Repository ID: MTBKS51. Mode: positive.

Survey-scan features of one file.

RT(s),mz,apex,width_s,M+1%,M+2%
954,686.514,5.0e1,7,-,-
954,442.426,4.3e1,7,-,-
954,529.407,1.3e2,14,-,-
954,379.293,9.5e1,13,-,-
954,448.364,7.0e1,17,-,-
954,488.389,7.0e1,3,-,-
954,540.422,6.9e1,5,-,-
954,457.337,6.1e1,21,-,-
954,707.489,5.0e1,4,-,-
954,245.879,4.6e1,4,-,-
954,371.272,4.3e1,3,-,-
954,678.220,3.9e1,4,-,-
955,582.567,1.3e2,15,-,-
955,571.455,1.2e2,11,-,-
955,487.364,9.7e1,6,-,-
955,437.357,8.7e1,8,-,-
955,630.447,5.8e1,6,-,-
955,645.585,5.5e1,3,-,-
955,642.548,1.3e2,9,-,-
955,648.612,1.2e2,22,52,-
955,423.339,1.1e2,15,-,-
955,335.272,1.1e2,25,-,-
955,143.960,9.9e1,23,-,-
955,477.393,9.6e1,20,-,-
955,436.370,9.2e1,28,-,-
955,450.384,9.1e1,23,-,-
955,421.339,8.0e1,49,-,-
955,501.396,7.9e1,3,-,-
955,313.234,7.0e1,7,-,-
955,513.501,6.9e1,12,-,-
955,514.424,6.1e1,7,-,-
955,718.690,4.9e1,4,-,-
955,663.639,4.9e1,8,-,-
955,1118.361,4.1e1,3,-,-
956,518.446,1.5e2,24,-,-
956,549.491,1.5e2,8,-,-
956,445.316,1.2e2,8,-,-
956,509.462,1.2e2,10,-,-
956,581.554,1.2e2,10,-,-
956,545.449,1.1e2,6,-,-
956,650.626,1.1e2,4,-,-
956,476.401,8.9e1,11,-,-
956,543.438,8.0e1,4,-,-
956,652.640,6.4e1,4,-,-
956,456.436,5.7e1,5,-,-
956,605.552,1.2e2,6,-,-
956,357.259,9.7e1,7,-,-
956,141.982,8.2e1,13,-,-
956,483.446,7.1e1,6,-,-
956,457.331,6.5e1,8,-,-
956,483.358,6.3e1,5,-,-
956,456.444,6.1e1,8,-,-
956,354.282,5.8e1,8,-,-
957,579.540,1.4e2,33,-,-
957,615.491,1.3e2,5,-,-
957,437.363,8.9e1,7,-,-
957,674.631,8.0e1,3,-,-
957,470.455,7.8e1,6,-,-
957,141.986,5.9e1,4,-,-
957,691.631,4.3e1,6,-,-
957,702.521,1.3e2,4,-,-
957,102.085,5.7e1,7,-,-
957,651.636,4.9e1,3,-,-
957,688.652,4.7e1,5,-,-
958,438.371,1.4e2,37,-,-
958,544.457,1.3e2,17,-,-
958,595.573,9.4e1,28,-,-
958,662.624,9.2e1,18,-,-
958,587.508,9.0e1,6,-,-
958,502.414,8.6e1,14,-,-
958,465.393,8.1e1,8,-,-
958,380.318,7.6e1,26,-,-
958,670.592,7.0e1,6,-,-
958,433.331,6.0e1,9,-,-
958,282.271,5.9e1,12,-,-
958,486.485,4.3e1,11,-,-
958,729.566,4.2e1,3,-,-
958,598.502,1.4e2,8,-,-
958,656.550,1.1e2,4,-,-
958,479.417,9.5e1,4,-,-
958,439.369,8.6e1,6,-,-
958,467.417,7.8e1,7,-,-
958,515.400,7.5e1,2,-,-
958,569.563,7.5e1,6,-,-
958,284.904,6.6e1,13,-,-
958,539.408,5.5e1,8,-,-
958,407.321,5.5e1,12,-,-
958,371.278,5.4e1,4,-,-
959,638.621,9.6e1,5,-,-
959,422.350,7.3e1,4,-,-
959,415.297,7.2e1,4,-,-
959,284.909,6.5e1,15,-,-
959,655.547,6.1e1,9,-,-
959,583.575,5.7e1,18,-,-
959,689.646,4.5e1,3,-,-
959,228.191,1.3e2,8,-,-
959,650.616,9.1e1,3,-,-
959,427.361,8.1e1,6,-,-
959,597.484,8.0e1,9,-,-
959,489.320,5.3e1,2,-,-
959,352.301,5.1e1,7,-,-
959,697.573,4.9e1,5,-,-
959,217.101,4.9e1,17,-,-
959,610.161,4.5e1,5,-,-
959,500.503,4.0e1,7,-,-
960,628.536,1.2e2,4,-,-
960,610.604,1.0e2,5,-,-
960,463.384,8.9e1,4,-,-
960,475.383,8.5e1,8,-,-
960,495.453,8.3e1,4,-,-
960,501.392,8.3e1,17,-,-
960,514.417,6.5e1,4,-,-
960,712.607,6.4e1,6,-,-
960,555.434,6.4e1,5,-,-
960,291.248,6.3e1,8,-,-
960,553.401,6.0e1,10,-,-
960,665.639,4.5e1,5,-,-
960,458.349,4.4e1,7,-,-
960,658.489,1.5e2,21,-,-
960,487.363,9.6e1,5,-,-
960,543.426,9.2e1,5,-,-
960,484.476,8.3e1,4,-,-
960,541.530,7.9e1,5,-,-
960,623.596,6.8e1,4,-,-
960,489.401,6.8e1,6,-,-
960,568.443,6.5e1,4,-,-
960,462.377,6.4e1,3,-,-
960,433.345,6.2e1,3,-,-
960,716.540,5.7e1,4,-,-
960,366.228,5.3e1,7,-,-
960,674.456,4.8e1,7,-,-
960,547.363,3.9e1,5,-,-
961,575.512,1.2e2,14,-,-
961,379.298,1.0e2,10,-,-
961,642.557,9.4e1,4,-,-
961,275.267,6.6e1,7,-,-
961,542.542,5.9e1,11,-,-
961,222.145,5.3e1,7,-,-
961,716.679,3.9e1,4,-,-
961,493.432,1.0e2,13,-,-
961,443.330,7.0e1,6,-,-
961,492.259,6.3e1,4,-,-
961,311.932,6.1e1,5,-,-
961,513.509,5.8e1,5,-,-
961,564.410,5.6e1,5,-,-
961,686.630,5.4e1,9,-,-
962,200.162,1.4e2,8,-,-
962,556.431,1.3e2,4,-,-
962,561.489,1.2e2,15,-,-
962,624.616,1.0e2,12,-,-
962,674.616,8.8e1,6,-,-
962,481.429,8.7e1,17,-,-
962,666.634,8.4e1,4,-,-
962,499.383,8.1e1,6,-,-
962,659.496,7.8e1,10,-,-
962,470.446,7.2e1,6,-,-
962,377.287,7.0e1,3,-,-
962,419.322,5.7e1,5,-,-
962,760.539,5.4e1,5,-,-
962,553.527,1.5e2,29,-,-
962,616.550,1.4e2,13,-,-
962,599.494,1.0e2,18,-,-
962,394.336,6.9e1,8,-,-
962,641.533,6.7e1,5,-,-
962,367.301,6.1e1,11,-,-
962,183.137,5.6e1,6,-,-
962,527.523,5.6e1,18,-,-
962,311.197,4.9e1,6,-,-
963,632.582,1.4e2,36,-,-
963,612.510,1.2e2,4,-,-
963,497.470,1.0e2,9,-,-
963,476.403,7.1e1,5,-,-
963,434.348,6.8e1,6,-,-
963,555.426,6.4e1,6,-,-
963,681.416,5.6e1,8,-,-
963,393.308,5.2e1,6,-,-
963,512.503,1.2e2,5,-,-
963,607.569,1.1e2,26,-,-
963,584.478,1.1e2,10,-,-
963,650.628,1.0e2,12,53,-
963,559.473,9.2e1,5,-,-
963,488.396,7.3e1,4,-,-
963,712.596,6.6e1,4,-,-
963,492.252,6.1e1,4,-,-
963,456.432,5.9e1,7,-,-
963,668.599,5.9e1,5,-,-
963,528.523,4.9e1,4,-,-
963,349.284,4.9e1,7,-,-
964,634.593,1.4e2,10,-,-
964,595.562,9.6e1,4,-,-
964,487.371,8.5e1,2,-,-
964,688.641,7.1e1,6,-,-
964,647.598,6.6e1,12,-,-
964,704.504,5.2e1,10,-,-
964,678.224,4.6e1,9,-,-
965,581.555,1.2e2,9,-,-
965,512.495,1.1e2,7,-,-
965,490.413,1.0e2,20,-,-
965,478.413,9.1e1,5,-,-
965,515.403,7.8e1,16,-,-
965,291.246,6.8e1,7,-,-
965,672.616,6.8e1,5,-,-
965,409.339,5.5e1,7,-,-
965,500.390,4.9e1,5,-,-
965,424.352,1.1e2,4,-,-
965,433.337,7.4e1,15,-,-
965,140.995,7.4e1,19,-,-
965,489.317,4.9e1,6,-,-
965,368.300,3.9e1,4,-,-
966,567.541,1.4e2,19,-,-
966,512.394,1.1e2,5,-,-
966,437.359,8.7e1,2,-,-
966,461.368,8.2e1,9,-,-
966,453.398,8.0e1,5,-,-
966,623.599,7.9e1,6,-,-
966,690.647,7.1e1,4,-,-
966,640.550,7.1e1,6,-,-
966,182.962,6.2e1,16,-,-
966,486.375,5.7e1,4,-,-
966,355.289,5.6e1,9,-,-
966,407.327,5.3e1,15,-,-
966,365.281,5.2e1,6,-,-
966,704.663,5.2e1,11,-,-
966,610.171,4.6e1,6,-,-
966,514.514,4.3e1,9,-,-
966,688.497,4.2e1,3,-,-
966,609.583,9.0e1,13,-,-
966,555.543,7.7e1,10,-,-
966,422.348,6.8e1,3,-,-
966,528.537,5.0e1,11,-,-
966,663.446,4.2e1,4,-,-
967,616.557,1.4e2,17,-,-
967,603.528,1.3e2,7,-,-
967,549.496,1.3e2,14,-,-
967,509.459,1.2e2,4,-,-
967,423.347,1.2e2,10,-,-
967,477.398,9.9e1,5,-,-
967,479.415,9.7e1,6,-,-
967,672.604,9.0e1,8,-,-
967,366.311,8.3e1,13,-,-
967,700.540,8.1e1,5,-,-
967,377.287,8.0e1,8,-,-
967,429.305,7.2e1,18,-,-
967,677.647,4.8e1,5,-,-
967,499.487,4.6e1,12,-,-
967,500.496,4.2e1,3,-,-
967,648.611,1.3e2,23,-,-
967,589.520,1.2e2,28,-,-
967,504.432,1.2e2,15,-,-
967,530.436,1.1e2,24,-,-
967,473.353,9.1e1,10,-,-
967,465.399,9.1e1,5,-,-
967,638.630,9.1e1,9,-,-
967,451.385,8.5e1,3,-,-
967,699.577,6.5e1,2,-,-
967,460.354,5.9e1,10,-,-
967,630.455,5.5e1,3,-,-
968,586.509,1.2e2,9,-,-
968,511.473,1.1e2,8,-,-
968,487.361,9.7e1,3,-,-
968,658.603,8.5e1,38,-,-
968,686.505,7.9e1,12,-,-
968,437.367,7.3e1,3,-,-
968,540.415,7.1e1,5,-,-
968,668.589,6.6e1,4,-,-
968,371.270,6.5e1,11,-,-
968,415.292,6.4e1,25,-,-
968,474.373,6.4e1,9,-,-
968,542.421,1.4e2,14,-,-
968,596.583,1.2e2,29,-,-
968,459.337,9.6e1,8,-,-
968,664.630,9.0e1,7,-,-
968,450.385,8.4e1,9,-,-
968,517.425,8.3e1,8,-,-
968,559.479,7.7e1,4,-,-
968,462.382,6.7e1,9,-,-
968,515.416,6.3e1,5,-,-
968,448.362,6.0e1,5,-,-
968,539.406,4.3e1,7,-,-
968,707.459,4.2e1,3,-,-
969,630.569,1.3e2,40,-,-
969,557.445,9.9e1,10,-,-
969,545.457,9.6e1,5,-,-
969,461.360,8.1e1,6,-,-
969,688.625,7.8e1,4,-,-
969,568.459,7.5e1,4,-,-
969,541.534,7.2e1,9,-,-
969,649.608,7.2e1,5,-,-
969,703.523,7.0e1,4,-,-
969,555.553,6.6e1,4,-,-
969,661.621,4.7e1,7,-,-
969,634.601,1.3e2,21,-,-
969,410.340,1.3e2,51,-,-
969,521.461,1.2e2,22,-,-
969,626.532,8.3e1,7,-,-
969,675.612,6.8e1,6,-,-
969,644.471,6.4e1,11,-,-
969,465.319,6.3e1,6,-,-
969,718.525,4.0e1,4,-,-
970,505.427,9.8e1,22,-,-
970,251.190,7.9e1,5,-,-
970,660.462,6.6e1,8,-,-
970,444.324,5.3e1,6,-,-
970,679.654,3.9e1,4,-,-
970,268.222,1.3e2,5,-,-
970,542.428,1.1e2,5,-,-
970,465.395,8.8e1,4,-,-
970,746.542,8.7e1,4,-,-
970,450.380,7.5e1,7,-,-
970,471.347,7.1e1,28,-,-
970,355.284,7.1e1,11,-,-
970,446.337,5.8e1,6,-,-
970,610.166,4.7e1,10,-,-
970,639.627,4.6e1,3,-,-
970,284.292,4.3e1,4,-,-
970,570.570,4.0e1,5,-,-
971,425.362,8.1e1,5,-,-
971,486.374,6.6e1,4,-,-
971,228.191,6.4e1,5,-,-
971,397.327,6.2e1,15,-,-
971,382.329,4.2e1,7,-,-
971,612.512,1.2e2,6,-,-
971,621.569,1.0e2,5,-,-
971,507.441,1.0e2,12,-,-
971,495.446,1.0e2,19,-,-
971,497.464,8.0e1,5,-,-
971,437.358,7.8e1,4,-,-
971,575.409,6.9e1,5,-,-
971,611.492,6.7e1,7,-,-
971,751.500,4.6e1,4,-,-
971,301.279,4.3e1,3,-,-
971,392.290,4.2e1,4,-,-
972,556.440,1.3e2,14,-,-
972,338.333,1.3e2,8,-,-
972,553.533,1.2e2,4,-,-
972,525.499,1.1e2,4,-,-
972,391.281,9.7e1,13,-,-
972,475.380,9.5e1,9,-,-
972,367.304,7.0e1,5,-,-
972,476.404,6.6e1,4,-,-
972,353.284,5.0e1,7,-,-
972,341.281,4.2e1,6,-,-
972,607.472,4.0e1,7,-,-
972,625.626,3.9e1,6,-,-
972,691.643,3.9e1,5,-,-
972,572.423,1.4e2,5,-,-
972,396.323,1.4e2,19,-,-
972,615.493,1.3e2,9,-,-
972,563.499,1.3e2,6,-,-
972,616.445,8.5e1,9,-,-
972,688.506,5.2e1,6,-,-
972,472.366,4.5e1,5,-,-
972,513.506,4.4e1,10,-,-
972,714.663,4.1e1,5,-,-
973,532.454,1.4e2,4,-,-
973,589.509,1.2e2,6,-,-
973,509.462,1.1e2,12,-,-
973,519.443,1.1e2,10,-,-
973,424.351,1.1e2,8,-,-
973,338.328,1.1e2,7,-,-
973,366.309,1.1e2,20,-,-
973,477.397,1.1e2,4,-,-
973,598.486,1.0e2,8,-,-
973,423.347,1.0e2,7,-,-
973,516.425,8.1e1,9,-,-
973,422.350,7.1e1,10,-,-
973,450.389,6.4e1,8,-,-
973,149.023,6.2e1,27,-,-
973,408.351,6.1e1,9,-,-
973,661.482,5.5e1,4,-,-
973,412.367,4.5e1,6,-,-
973,532.462,1.3e2,5,-,-
973,581.563,1.0e2,11,-,-
973,478.418,9.6e1,6,-,-
973,453.397,8.2e1,5,-,-
973,436.363,6.5e1,3,-,-
973,460.363,5.9e1,9,-,-
973,744.543,5.9e1,5,-,-
973,497.375,5.0e1,9,-,-
973,683.579,5.0e1,5,-,-
973,458.343,4.4e1,9,-,-
973,514.509,3.9e1,3,-,-
973,368.291,3.9e1,6,-,-
974,468.373,1.0e2,3,-,-
974,481.418,9.8e1,5,-,-
974,670.566,9.0e1,8,-,-
974,613.492,9.0e1,7,-,-
974,637.618,6.2e1,6,-,-
974,393.305,6.0e1,10,-,-
974,649.613,5.5e1,2,-,-
974,556.562,5.1e1,21,-,-
974,658.490,1.4e2,8,-,-
974,466.417,1.1e2,8,-,-
974,452.391,1.0e2,7,-,-
974,610.596,1.0e2,9,-,-
974,447.348,9.9e1,25,-,-
974,662.629,8.7e1,6,66,-
974,678.643,8.6e1,7,-,-
974,527.404,8.4e1,4,-,-
974,635.597,6.8e1,10,-,-
